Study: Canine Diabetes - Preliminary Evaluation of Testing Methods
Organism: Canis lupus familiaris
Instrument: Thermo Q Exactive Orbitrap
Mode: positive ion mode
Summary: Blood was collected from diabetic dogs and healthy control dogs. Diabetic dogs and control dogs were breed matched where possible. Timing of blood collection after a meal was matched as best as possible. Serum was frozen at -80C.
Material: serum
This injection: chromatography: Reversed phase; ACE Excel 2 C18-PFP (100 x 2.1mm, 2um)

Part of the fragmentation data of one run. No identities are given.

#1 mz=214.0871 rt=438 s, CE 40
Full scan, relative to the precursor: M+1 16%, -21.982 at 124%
m/z,Intensität
62.891,156
84.959,245
90.903,1000
93.008,154
149.941,381

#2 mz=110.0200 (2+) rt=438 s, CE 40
m/z,Intensität
55.935,12
56.965,59
66.491,13
67.510,24
72.937,59
75.496,16
76.515,52
77.999,54
79.018,24
85.520,33
86.006,23
86.506,23
87.004,1000
87.506,44
88.004,23
88.023,37
90.948,41
96.009,310
96.511,16
97.010,44
98.512,26
113.963,304
115.964,12
131.974,217

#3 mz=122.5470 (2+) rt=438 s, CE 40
m/z,Intensität
56.965,887
58.505,98
67.510,434
68.012,10
70.013,88
74.975,21
76.515,424
79.018,911
79.520,36
85.520,41
88.023,1000
88.525,38
90.526,39
97.029,66
99.531,32

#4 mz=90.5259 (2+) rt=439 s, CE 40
m/z,Intensität
56.965,1000
58.505,97
59.097,10
67.510,372
74.976,11
76.515,418
77.511,10
79.018,86
85.521,89
88.023,108

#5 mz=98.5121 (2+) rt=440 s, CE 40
m/z,Intensität
50.874,21
56.830,21
56.965,831
58.505,38
67.510,249
71.049,30
72.937,160
75.496,26
76.515,412
77.999,42
79.018,146
85.520,174
87.004,1000
87.505,83
88.005,27
88.023,183
90.948,149
96.009,332
97.010,117
108.958,106
113.964,574
115.964,23
116.995,44
127.247,22
131.974,363

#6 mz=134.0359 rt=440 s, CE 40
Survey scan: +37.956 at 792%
m/z,Intensität
54.910,246
56.965,1000
60.048,223
90.001,283
91.001,222
99.006,326
106.065,792

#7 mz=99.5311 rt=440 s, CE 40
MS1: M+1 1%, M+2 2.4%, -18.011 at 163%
m/z,Intensität
56.965,1000
72.044,37
72.937,38
77.013,64
79.018,81
87.004,364
88.023,302
96.009,52
97.010,62
97.028,32

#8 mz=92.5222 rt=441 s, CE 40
m/z,Intensität
56.086,59
58.961,117
60.958,1000
81.014,81

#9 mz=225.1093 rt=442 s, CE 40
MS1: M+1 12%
m/z,Intensität
83.906,111
84.960,782
113.964,263
114.000,117
117.979,160
131.974,232
159.969,147
162.008,182
225.109,1000

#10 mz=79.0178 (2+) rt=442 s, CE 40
m/z,Intensität
50.523,16
56.965,1000
57.959,19
58.505,15
60.045,32
62.930,16
67.510,342
76.515,475
79.018,19
85.520,123
88.023,16
92.083,19
100.524,14

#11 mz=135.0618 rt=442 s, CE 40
m/z,Intensität
56.965,1000
75.599,575
78.278,604
107.752,575
114.584,601

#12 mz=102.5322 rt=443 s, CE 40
m/z,Intensität
56.965,1000
60.045,15
61.040,24
70.013,25
77.017,17
79.018,238
88.023,317
97.028,23

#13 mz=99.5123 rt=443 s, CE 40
m/z,Intensität
56.965,1000
72.045,48
72.937,53
79.018,140
87.004,371
88.023,285
90.947,50
96.009,79
97.010,37

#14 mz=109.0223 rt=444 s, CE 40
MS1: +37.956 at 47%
m/z,Intensität
72.937,49
77.999,46
86.007,101
87.004,1000
90.948,33
95.012,19
96.009,258

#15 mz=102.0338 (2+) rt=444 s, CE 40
m/z,Intensität
56.965,1000
58.505,99
59.061,12
60.045,40
61.040,31
67.510,433
70.012,29
74.975,11
76.515,519
79.018,282
79.520,21
85.521,80
88.023,388
97.028,54

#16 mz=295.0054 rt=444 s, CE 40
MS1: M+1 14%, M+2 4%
m/z,Intensität
56.965,289
167.002,414
169.017,330
185.012,1000
187.027,364
203.022,283
247.728,65
248.974,427
266.984,331

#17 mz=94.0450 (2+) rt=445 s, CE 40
m/z,Intensität
50.516,21
58.998,18
59.521,202
60.022,24
60.520,16
62.024,25
68.526,164
69.027,18
71.029,1000
71.530,150
72.028,75
77.008,15
77.532,23
80.034,532
80.535,79
81.033,46
82.537,25
89.040,16
91.542,16
100.024,42
118.035,33

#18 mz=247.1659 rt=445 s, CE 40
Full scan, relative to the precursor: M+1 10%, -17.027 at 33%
m/z,Intensität
53.008,93
55.894,90
59.967,92
124.087,1000

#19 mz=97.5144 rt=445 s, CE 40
m/z,Intensität
56.050,548
56.965,493
57.077,25
72.937,61
77.999,40
80.049,29
84.002,37
86.007,46
87.004,1000
90.948,145
96.009,207

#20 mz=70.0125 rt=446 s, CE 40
m/z,Intensität
56.965,1000

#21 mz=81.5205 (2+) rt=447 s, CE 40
m/z,Intensität
50.468,22
56.965,1000
58.178,22
58.505,47
60.086,21
67.006,21
67.510,362
71.029,51
74.976,25
76.515,554
85.521,46
88.471,20
95.792,26
107.362,25
108.726,22

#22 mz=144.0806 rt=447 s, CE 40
m/z,Intensität
56.965,246
60.987,42
62.929,149
78.997,63
79.018,152
84.960,847
88.023,188
97.008,346
97.029,17
99.003,33
102.970,229
120.023,107
120.981,120
121.966,289
122.019,1000
138.991,34
144.081,277

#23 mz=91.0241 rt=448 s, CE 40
m/z,Intensität
56.965,1000
77.017,14
79.018,49
88.023,112

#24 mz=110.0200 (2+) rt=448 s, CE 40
m/z,Intensität
56.965,43
66.491,17
67.510,21
72.937,41
75.496,14
76.515,47
77.999,43
79.018,26
85.521,14
86.006,28
86.506,18
87.004,1000
87.505,44
88.004,30
88.023,35
90.948,27
95.012,11
96.009,244
96.510,13
97.009,36
98.512,24
113.963,284
131.974,190

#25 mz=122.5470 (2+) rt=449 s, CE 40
m/z,Intensität
56.965,882
58.505,93
67.510,412
70.013,72
74.975,16
76.515,442
77.017,11
79.018,852
79.520,36
85.521,44
88.023,1000
88.525,37
90.526,38
97.028,72
99.531,37

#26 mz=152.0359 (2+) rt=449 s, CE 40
m/z,Intensität
56.965,933
68.952,90
76.567,79
91.054,383
97.010,164
100.024,155
105.003,113
106.017,175
115.023,989
118.035,149
119.050,135
124.028,101
128.019,140
129.020,1000
137.060,92
138.026,167
146.030,91
182.338,78
190.962,71
193.017,137
203.582,83
211.028,383
235.785,70
271.325,79

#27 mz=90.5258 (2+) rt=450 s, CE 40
m/z,Intensität
53.023,11
56.965,1000
58.505,105
63.668,13
67.510,430
72.983,11
76.515,606
77.517,15
79.018,92
85.521,73
88.023,114
97.029,25
121.757,12

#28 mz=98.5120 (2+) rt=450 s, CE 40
m/z,Intensität
56.965,613
57.045,33
58.505,43
64.058,18
67.510,218
68.588,17
72.937,99
76.191,20
76.515,331
77.998,39
79.018,106
85.520,78
87.004,1000
87.506,35
88.023,119
90.948,102
96.009,234
97.010,27
108.958,84
113.964,460
116.994,27
131.974,369
132.975,20

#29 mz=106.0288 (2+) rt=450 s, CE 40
m/z,Intensität
53.408,195
53.491,197
64.955,483
80.510,1000
83.257,251
95.668,181
102.336,197
103.983,300
116.906,220
121.219,222
126.165,185
202.610,212

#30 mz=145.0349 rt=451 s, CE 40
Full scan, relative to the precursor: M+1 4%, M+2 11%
m/z,Intensität
56.965,47
60.987,23
62.929,168
78.997,56
84.960,214
97.008,295
99.003,42
102.970,55
120.024,10
120.981,22
121.966,244
122.019,1000
145.036,21
